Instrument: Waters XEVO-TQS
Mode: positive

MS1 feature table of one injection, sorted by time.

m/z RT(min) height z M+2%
222.372 0.46 2.7e6 - -
157.952 0.46 2.4e6 - -
119.144 0.46 2.0e6 - -
132.977 0.46 1.7e6 - -
220.643 0.46 1.5e6 - -
177.483 0.49 2.6e6 - -
234.923 0.49 2.4e6 - -
150.331 0.49 2.3e6 - -
127.085 0.49 2.0e6 - -
97.947 0.49 1.7e6 - -
133.745 0.49 1.6e6 - -
145.657 0.49 1.6e6 - -
189.266 0.49 1.5e6 - -
136.051 0.53 1.6e7 - -
136.115 0.53 1.5e7 - -
135.859 0.53 1.5e7 - -
136.243 0.53 1.4e7 - -
135.923 0.53 1.3e7 - -
135.795 0.53 1.3e7 - -
135.603 0.53 1.3e7 - -
135.539 0.53 1.0e7 - -
136.371 0.53 9.9e6 - -
181.902 0.53 2.3e6 - -
158.848 0.53 2.2e6 - -
119.080 0.53 2.0e6 - -
125.869 0.56 2.4e6 - -
125.740 0.56 2.3e6 - -
101.149 0.56 2.1e6 - -
160.129 0.56 1.6e6 - -
128.622 0.59 1.9e6 - -
234.795 0.59 1.6e6 - -
292.872 0.63 3.0e6 - -
111.331 0.63 2.1e6 - -
174.217 0.63 1.9e6 - -
198.999 0.63 1.9e6 - -
293.320 0.63 1.8e6 - -
199.191 0.63 1.7e6 - -
178.892 0.63 1.5e6 - -
116.967 0.66 2.5e6 - -
159.361 0.66 2.2e6 - -
86.163 0.66 2.0e6 - -
133.617 0.66 1.9e6 - -
182.158 0.66 1.9e6 - -
130.415 0.66 1.8e6 - -
179.020 0.66 1.5e6 - -
194.005 0.70 1.9e6 - -
175.178 0.70 1.6e6 - -
142.583 0.70 1.5e6 - -
116.135 0.73 3.3e6 - -
158.720 0.73 1.8e6 - -
126.189 0.73 1.7e6 - -
223.012 0.73 1.5e6 - -
119.337 0.76 1.6e6 - -
144.056 0.76 1.4e6 - -
74.956 0.80 2.4e6 - -
159.233 0.80 2.3e6 - -
116.263 0.80 2.2e6 - -
95.129 0.80 2.1e6 - -
293.064 0.80 1.8e6 - -
119.272 0.80 1.5e6 - -
174.025 0.80 1.4e6 - -
117.543 0.83 3.1e6 - -
193.620 0.83 2.7e6 - -
157.888 0.83 2.2e6 - -
112.612 0.83 2.0e6 - -
86.291 0.83 1.7e6 - -
127.662 0.83 1.5e6 - -
128.750 0.87 2.9e6 - -
85.331 0.87 2.8e6 - -
83.538 0.87 2.6e6 - -
178.572 0.87 2.2e6 - -
129.263 0.87 1.6e6 - -
129.519 0.90 1.8e6 - -
117.351 0.90 1.8e6 - -
199.255 0.90 1.8e6 - -
199.319 0.90 1.6e6 - -
182.030 0.90 1.4e6 - -
182.094 0.93 2.5e6 - -
88.341 0.93 2.1e6 - -
138.869 0.93 1.8e6 - -
101.405 0.93 1.4e6 - -
119.144 0.97 2.6e6 - -
162.178 0.97 2.2e6 - -
293.256 0.97 2.0e6 - -
293.000 0.97 1.9e6 - -
139.061 0.97 1.8e6 - -
293.128 0.97 1.8e6 - -
112.740 1.00 3.3e6 - -
148.154 1.00 2.0e6 - -
112.100 1.00 1.7e6 - -
131.888 1.04 2.4e6 - -
132.913 1.04 2.3e6 - -
86.227 1.04 2.2e6 - -
148.026 1.07 3.1e6 - -
145.465 1.07 3.0e6 - -
125.740 1.07 2.7e6 - -
150.395 1.07 2.6e6 - -
129.583 1.07 2.2e6 - -
131.760 1.07 1.8e6 - -
118.760 1.07 1.8e6 - -
173.897 1.07 1.7e6 - -
295.689 1.10 3.4e6 - -
170.759 1.10 2.6e6 - -
126.893 1.10 2.1e6 - -
127.726 1.10 1.9e6 - -
86.163 1.14 2.1e6 - -
148.090 1.14 1.9e6 - -
220.899 1.17 3.6e6 - -
142.839 1.17 3.2e6 - -
143.287 1.17 2.6e6 - -
68.551 1.17 2.3e6 - -
116.263 1.17 2.2e6 - -
298.250 1.17 2.2e6 - -
221.668 1.17 2.1e6 - -
86.035 1.17 1.8e6 - -
296.137 1.21 5.8e6 - -
220.963 1.21 4.4e6 - -
222.884 1.21 4.0e6 - -
295.945 1.21 3.5e6 - -
223.076 1.21 3.5e6 - -
295.753 1.21 3.3e6 - -
222.756 1.21 3.3e6 - -
221.604 1.21 2.5e6 - -
85.843 1.21 2.5e6 - -
132.208 1.21 2.3e6 - -
223.333 1.21 2.0e6 - -
150.331 1.24 3.9e6 - -
149.307 1.24 3.7e6 - -
296.201 1.24 3.4e6 - -
295.817 1.24 3.2e6 - -
222.436 1.24 2.8e6 - -
182.222 1.24 2.6e6 - -
222.500 1.24 2.6e6 - -
74.828 1.24 2.1e6 - -
193.941 1.24 2.0e6 - -
223.717 1.27 7.3e6 - -
224.101 1.27 7.3e6 - -
221.219 1.27 4.8e6 - -
221.027 1.27 4.6e6 - -
221.155 1.27 4.1e6 - -
220.707 1.27 4.0e6 - -
296.265 1.27 3.0e6 - -
142.775 1.27 2.5e6 - -
223.781 1.31 8.1e6 - -
178.508 1.31 5.2e6 - -
220.643 1.31 5.0e6 - -
221.283 1.31 4.8e6 - -
128.302 1.31 4.1e6 - -
220.771 1.31 4.0e6 - -
296.009 1.31 3.7e6 - -
118.376 1.31 3.6e6 - -
194.709 1.31 3.3e6 - -
85.907 1.31 3.2e6 - -
158.656 1.31 3.2e6 - -
220.835 1.31 3.2e6 - -
224.549 1.31 3.2e6 - -
176.651 1.31 3.1e6 - -
225.254 1.31 3.0e6 - -
295.625 1.31 2.9e6 - -
129.647 1.31 2.9e6 - -
149.563 1.31 2.8e6 - -
178.892 1.31 2.5e6 - -
225.189 1.31 2.4e6 - -
297.994 1.31 2.3e6 - -
223.268 1.31 2.2e6 - -
181.710 1.31 2.0e6 - -
224.229 1.34 1.0e7 - -
224.037 1.34 9.1e6 - -
224.357 1.34 8.8e6 - -
224.293 1.34 8.5e6 - -
224.165 1.34 8.2e6 - -
223.909 1.34 7.4e6 - -
295.881 1.34 4.1e6 - -
127.918 1.34 4.1e6 - -
133.617 1.34 4.0e6 - -
127.213 1.34 3.9e6 - -
127.085 1.34 3.4e6 - -
223.140 1.34 3.1e6 - -
178.572 1.34 3.0e6 - -
97.819 1.34 2.7e6 - -
222.692 1.34 2.7e6 - -
134.258 1.38 5.2e6 - -
98.139 1.38 4.3e6 - -
149.051 1.38 3.2e6 - -
178.828 1.38 3.1e6 - -
179.148 1.38 2.9e6 - -
178.764 1.38 2.8e6 - -
179.340 1.38 2.7e6 - -
69.256 1.38 2.5e6 - -
117.351 1.38 2.4e6 - -
182.030 1.38 2.3e6 - -
225.125 1.41 2.4e6 - -
114.277 1.44 5.7e6 - -
134.322 1.44 5.1e6 - -
133.938 1.44 5.0e6 - -
133.809 1.44 4.7e6 - -
133.873 1.44 4.4e6 - -
113.637 1.44 4.4e6 - -
133.681 1.44 4.3e6 - -
134.130 1.44 4.1e6 - -
134.194 1.44 4.1e6 - -
117.287 1.44 2.7e6 - -
239.085 1.48 1.0e7 - -
239.149 1.48 8.8e6 - -
239.021 1.48 8.3e6 - -
239.277 1.48 7.8e6 - -
239.213 1.48 7.8e6 - -
238.957 1.48 7.7e6 - -
238.701 1.48 7.5e6 - -
239.405 1.48 7.5e6 - -
238.829 1.48 7.0e6 - -
114.021 1.48 6.5e6 - -
239.341 1.48 6.0e6 - -
113.893 1.48 5.9e6 - -
134.066 1.48 5.5e6 - -
113.701 1.48 5.0e6 - -
239.469 1.48 4.9e6 - -
113.829 1.48 4.9e6 - -
117.223 1.48 4.0e6 - -
100.765 1.48 4.0e6 - -
129.263 1.48 3.9e6 - -
133.745 1.48 3.8e6 - -
134.386 1.48 2.9e6 - -
145.465 1.48 2.8e6 - -
100.637 1.48 2.7e6 - -
97.691 1.48 2.6e6 - -
223.973 1.51 1.1e7 - -
238.893 1.51 8.8e6 - -
224.421 1.51 8.3e6 - -
223.845 1.51 8.2e6 - -
238.765 1.51 7.5e6 - -
114.213 1.51 6.8e6 - -
223.653 1.51 6.0e6 - -
224.485 1.51 5.9e6 - -
126.381 1.51 5.3e6 - -
113.957 1.51 5.2e6 - -
113.765 1.51 4.8e6 - -
223.589 1.51 4.8e6 - -
149.947 1.51 4.6e6 - -
114.341 1.51 3.9e6 - -
101.149 1.51 3.7e6 - -
127.790 1.51 3.7e6 - -
97.947 1.51 3.5e6 - -
113.573 1.51 3.3e6 - -
152.893 1.51 3.1e6 - -
155.134 1.51 3.0e6 - -
83.025 1.51 2.9e6 - -
125.933 1.55 7.0e6 - -
114.085 1.55 6.8e6 - -
125.805 1.55 6.3e6 - -
114.149 1.55 5.3e6 - -
112.997 1.55 5.2e6 - -
111.716 1.55 5.2e6 - -
113.253 1.55 5.0e6 - -
125.869 1.55 4.8e6 - -
125.740 1.55 3.8e6 - -
100.573 1.55 3.4e6 - -
117.031 1.55 3.2e6 - -
98.267 1.55 3.1e6 - -
131.504 1.55 3.0e6 - -
148.602 1.55 2.9e6 - -
227.046 1.58 1.0e8 - -
226.982 1.58 1.0e8 - -
226.854 1.58 1.0e8 - -
227.431 1.58 9.2e7 - -
226.790 1.58 9.0e7 - -
227.495 1.58 7.6e7 - -
226.726 1.58 7.5e7 - -
226.662 1.58 5.7e7 - -
227.559 1.58 5.0e7 - -
227.623 1.58 3.0e7 - -
226.598 1.58 2.7e7 - -
228.071 1.58 1.9e7 - -
227.943 1.58 1.8e7 - -
228.135 1.58 1.7e7 - -
228.327 1.58 1.7e7 - -
227.687 1.58 1.6e7 - -
228.263 1.58 1.5e7 - -
227.879 1.58 1.5e7 - -
228.391 1.58 1.5e7 - -
228.199 1.58 1.4e7 - -
228.007 1.58 1.4e7 - -
227.815 1.58 1.3e7 - -
228.519 1.58 1.2e7 - -
228.455 1.58 1.1e7 - -
69.896 1.58 4.3e6 - -
148.859 1.58 3.1e6 - -
100.445 1.58 2.9e6 - -
156.223 1.58 2.8e6 - -
156.159 1.58 2.7e6 - -
86.996 1.61 9.8e6 - -
86.804 1.61 8.4e6 - -
150.011 1.61 5.9e6 - -
149.819 1.61 5.2e6 - -
112.228 1.61 4.3e6 - -
145.977 1.61 4.0e6 - -
112.356 1.61 3.9e6 - -
150.331 1.61 3.8e6 - -
127.662 1.61 3.2e6 - -
142.070 1.61 3.2e6 - -
143.223 1.61 3.0e6 - -
142.135 1.61 3.0e6 - -
142.263 1.61 3.0e6 - -
149.563 1.61 2.9e6 - -
142.327 1.61 2.8e6 - -
127.598 1.61 2.6e6 - -
139.125 1.61 2.6e6 - -
128.686 1.61 2.5e6 - -
132.849 1.61 2.1e6 - -
283.331 1.65 1.3e7 - -
111.075 1.65 1.3e7 - -
282.883 1.65 1.0e7 - -
177.611 1.65 6.1e6 - -
112.868 1.65 4.5e6 - -
150.267 1.65 3.9e6 - -
112.164 1.65 3.8e6 - -
112.676 1.65 3.5e6 - -
222.820 1.65 3.0e6 - -
177.163 1.65 2.8e6 - -
181.838 1.65 2.6e6 - -
282.947 1.68 1.5e7 - -
283.075 1.68 1.3e7 - -
283.011 1.68 1.2e7 - -
283.139 1.68 1.2e7 - -
282.819 1.68 1.1e7 - -
283.203 1.68 9.9e6 - -
282.755 1.68 9.8e6 - -
195.285 1.68 7.7e6 - -
86.932 1.68 7.4e6 - -
194.709 1.68 7.3e6 - -
195.029 1.68 7.2e6 - -
195.157 1.68 6.7e6 - -
195.093 1.68 6.4e6 - -
194.965 1.68 6.2e6 - -
194.901 1.68 6.1e6 - -
195.221 1.68 6.0e6 - -
194.773 1.68 6.0e6 - -
84.818 1.68 6.0e6 - -
194.837 1.68 5.9e6 - -
130.159 1.68 4.9e6 - -
194.645 1.68 4.8e6 - -
195.349 1.68 4.7e6 - -
195.413 1.68 4.4e6 - -
84.562 1.68 4.1e6 - -
194.581 1.68 4.0e6 - -
327.896 1.68 3.3e6 - -
223.012 1.68 3.3e6 - -
176.843 1.68 3.2e6 - -
108.962 1.68 2.8e6 - -
151.228 1.68 2.6e6 - -
132.785 1.68 2.4e6 - -
131.312 1.72 3.5e7 - -
131.184 1.72 3.5e7 - -
131.248 1.72 3.3e7 - -
131.120 1.72 3.2e7 - -
131.056 1.72 3.1e7 - -
130.928 1.72 3.0e7 - -
130.672 1.72 2.0e7 - -
131.376 1.72 1.9e7 - -
131.440 1.72 1.4e7 - -
149.755 1.72 5.0e6 - -
118.184 1.72 4.5e6 - -
101.213 1.72 4.3e6 - -
150.139 1.72 4.2e6 - -
114.405 1.72 3.8e6 - -
149.627 1.72 3.7e6 - -
111.460 1.72 3.6e6 - -
101.341 1.72 3.4e6 - -
98.075 1.72 3.1e6 - -
150.075 1.75 5.4e6 - -
100.957 1.75 4.7e6 - -
100.701 1.75 4.1e6 - -
100.829 1.75 3.7e6 - -
170.695 1.75 3.6e6 - -
141.878 1.75 3.3e6 - -
152.701 1.75 3.0e6 - -
179.084 1.75 2.8e6 - -
178.572 1.75 2.8e6 - -
251.827 1.75 2.8e6 - -
133.105 1.75 2.8e6 - -
235.563 1.75 2.7e6 - -
130.992 1.78 2.6e7 - -
130.864 1.78 2.5e7 - -
130.736 1.78 2.4e7 - -
130.800 1.78 2.1e7 - -
130.479 1.78 4.9e6 - -
97.883 1.78 4.7e6 - -
293.192 1.78 3.5e6 - -
128.750 1.78 3.5e6 - -
96.922 1.78 3.1e6 - -
68.551 1.78 2.9e6 - -
328.088 1.78 2.9e6 - -
149.179 1.78 2.9e6 - -
344.031 1.82 1.9e7 - -
344.415 1.82 1.8e7 - -
130.608 1.82 1.7e7 - -
343.967 1.82 1.7e7 - -
327.064 1.82 1.5e7 - -
326.807 1.82 1.4e7 - -
130.543 1.82 1.3e7 - -
